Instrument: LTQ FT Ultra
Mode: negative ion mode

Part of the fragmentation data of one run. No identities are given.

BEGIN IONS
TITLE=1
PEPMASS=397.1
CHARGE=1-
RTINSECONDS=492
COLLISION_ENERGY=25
353.1 100
379.2 77
END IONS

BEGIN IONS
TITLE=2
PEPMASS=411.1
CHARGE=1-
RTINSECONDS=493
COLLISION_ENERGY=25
369.0 76
395.1 100
END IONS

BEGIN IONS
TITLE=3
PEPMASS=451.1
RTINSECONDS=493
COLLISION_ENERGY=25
407.1 100
433.1 73
END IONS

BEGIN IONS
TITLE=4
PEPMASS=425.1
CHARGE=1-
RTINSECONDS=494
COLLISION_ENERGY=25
381.1 100
407.1 79
END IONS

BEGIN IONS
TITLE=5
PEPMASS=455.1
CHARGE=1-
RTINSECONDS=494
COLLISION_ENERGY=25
411.1 100
437.0 99
END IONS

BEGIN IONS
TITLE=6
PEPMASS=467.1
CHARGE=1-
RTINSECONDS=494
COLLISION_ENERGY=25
423.1 100
449.1 76
END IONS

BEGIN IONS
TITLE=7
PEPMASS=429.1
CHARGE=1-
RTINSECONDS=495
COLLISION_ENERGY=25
385.0 99
411.1 100
END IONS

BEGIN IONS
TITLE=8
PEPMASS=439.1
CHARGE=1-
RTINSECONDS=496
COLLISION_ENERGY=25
395.0 100
421.1 82
END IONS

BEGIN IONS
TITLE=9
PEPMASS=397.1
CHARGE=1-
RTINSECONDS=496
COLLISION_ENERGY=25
355.1 90
381.0 100
END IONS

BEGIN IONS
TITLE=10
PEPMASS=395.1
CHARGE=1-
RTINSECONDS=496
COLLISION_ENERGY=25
351.1 100
END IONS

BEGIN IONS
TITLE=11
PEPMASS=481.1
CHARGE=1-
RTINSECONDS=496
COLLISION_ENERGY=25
437.2 100
END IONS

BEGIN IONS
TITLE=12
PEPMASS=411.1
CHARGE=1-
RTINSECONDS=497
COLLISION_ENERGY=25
367.1 100
393.1 80
END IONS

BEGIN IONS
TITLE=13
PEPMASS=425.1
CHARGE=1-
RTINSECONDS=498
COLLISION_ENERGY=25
383.1 93
409.0 100
END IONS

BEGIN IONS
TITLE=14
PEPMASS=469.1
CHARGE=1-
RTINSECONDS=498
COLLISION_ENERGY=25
425.1 100
451.1 92
END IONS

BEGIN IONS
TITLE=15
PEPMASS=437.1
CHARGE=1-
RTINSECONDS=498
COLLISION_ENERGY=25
393.1 100
END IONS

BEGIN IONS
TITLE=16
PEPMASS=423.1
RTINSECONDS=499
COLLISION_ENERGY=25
379.0 100
405.0 51
END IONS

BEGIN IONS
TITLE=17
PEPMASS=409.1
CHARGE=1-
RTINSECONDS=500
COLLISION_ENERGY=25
365.1 100
END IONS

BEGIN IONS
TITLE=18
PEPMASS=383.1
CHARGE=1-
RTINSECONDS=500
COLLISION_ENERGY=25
339.1 100
365.0 89
END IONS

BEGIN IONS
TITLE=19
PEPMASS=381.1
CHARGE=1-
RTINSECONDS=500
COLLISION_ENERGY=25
337.1 100
END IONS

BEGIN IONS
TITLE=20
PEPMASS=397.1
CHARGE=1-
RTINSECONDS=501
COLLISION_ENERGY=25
353.1 100
379.1 67
END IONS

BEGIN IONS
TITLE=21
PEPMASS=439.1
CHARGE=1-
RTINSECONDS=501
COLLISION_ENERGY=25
397.0 88
423.1 100
END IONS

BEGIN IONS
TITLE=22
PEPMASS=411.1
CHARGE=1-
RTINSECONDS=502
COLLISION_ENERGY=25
395.1 100
END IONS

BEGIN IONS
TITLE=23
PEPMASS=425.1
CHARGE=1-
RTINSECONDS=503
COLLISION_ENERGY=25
381.1 100
407.1 69
END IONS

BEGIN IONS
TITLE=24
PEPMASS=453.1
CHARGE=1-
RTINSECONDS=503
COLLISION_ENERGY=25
411.1 88
437.1 100
END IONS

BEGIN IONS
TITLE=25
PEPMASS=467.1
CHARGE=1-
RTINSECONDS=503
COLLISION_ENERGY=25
423.2 98
449.0 100
END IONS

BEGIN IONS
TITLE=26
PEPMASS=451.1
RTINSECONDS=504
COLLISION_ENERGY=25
407.1 100
END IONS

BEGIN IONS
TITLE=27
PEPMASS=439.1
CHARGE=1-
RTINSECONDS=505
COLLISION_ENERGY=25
395.1 100
421.0 62
END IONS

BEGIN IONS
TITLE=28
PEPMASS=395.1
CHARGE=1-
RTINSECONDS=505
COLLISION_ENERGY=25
351.1 100
END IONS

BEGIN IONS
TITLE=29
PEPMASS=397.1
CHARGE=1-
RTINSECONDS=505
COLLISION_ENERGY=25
355.1 100
381.0 96
END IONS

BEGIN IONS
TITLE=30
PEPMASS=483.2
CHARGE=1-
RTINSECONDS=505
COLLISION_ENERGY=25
439.1 75
465.1 100
END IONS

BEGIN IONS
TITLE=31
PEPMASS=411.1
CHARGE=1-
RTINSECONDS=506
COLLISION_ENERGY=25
367.1 100
393.0 86
END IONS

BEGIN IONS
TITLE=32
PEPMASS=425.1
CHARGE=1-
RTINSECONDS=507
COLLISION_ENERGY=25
383.1 100
409.1 97
END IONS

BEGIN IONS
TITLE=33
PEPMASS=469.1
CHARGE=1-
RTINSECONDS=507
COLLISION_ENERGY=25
425.1 91
451.1 100
END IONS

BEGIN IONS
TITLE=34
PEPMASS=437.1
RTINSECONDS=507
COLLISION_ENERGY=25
393.1 100
419.0 58
END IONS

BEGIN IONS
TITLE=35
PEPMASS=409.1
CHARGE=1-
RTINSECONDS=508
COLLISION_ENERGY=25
365.0 100
END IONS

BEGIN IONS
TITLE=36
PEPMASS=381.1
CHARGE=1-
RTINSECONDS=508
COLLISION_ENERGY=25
337.1 100
END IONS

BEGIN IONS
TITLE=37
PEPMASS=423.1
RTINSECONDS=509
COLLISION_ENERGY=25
379.1 100
405.0 68
END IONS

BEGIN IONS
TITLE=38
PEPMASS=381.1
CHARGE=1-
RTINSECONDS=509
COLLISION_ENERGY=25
339.0 100
365.0 79
END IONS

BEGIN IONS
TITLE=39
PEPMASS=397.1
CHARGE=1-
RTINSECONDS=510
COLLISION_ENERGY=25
353.1 100
379.0 83
END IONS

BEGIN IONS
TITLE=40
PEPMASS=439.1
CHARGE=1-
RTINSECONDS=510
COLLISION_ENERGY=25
397.0 78
423.1 100
END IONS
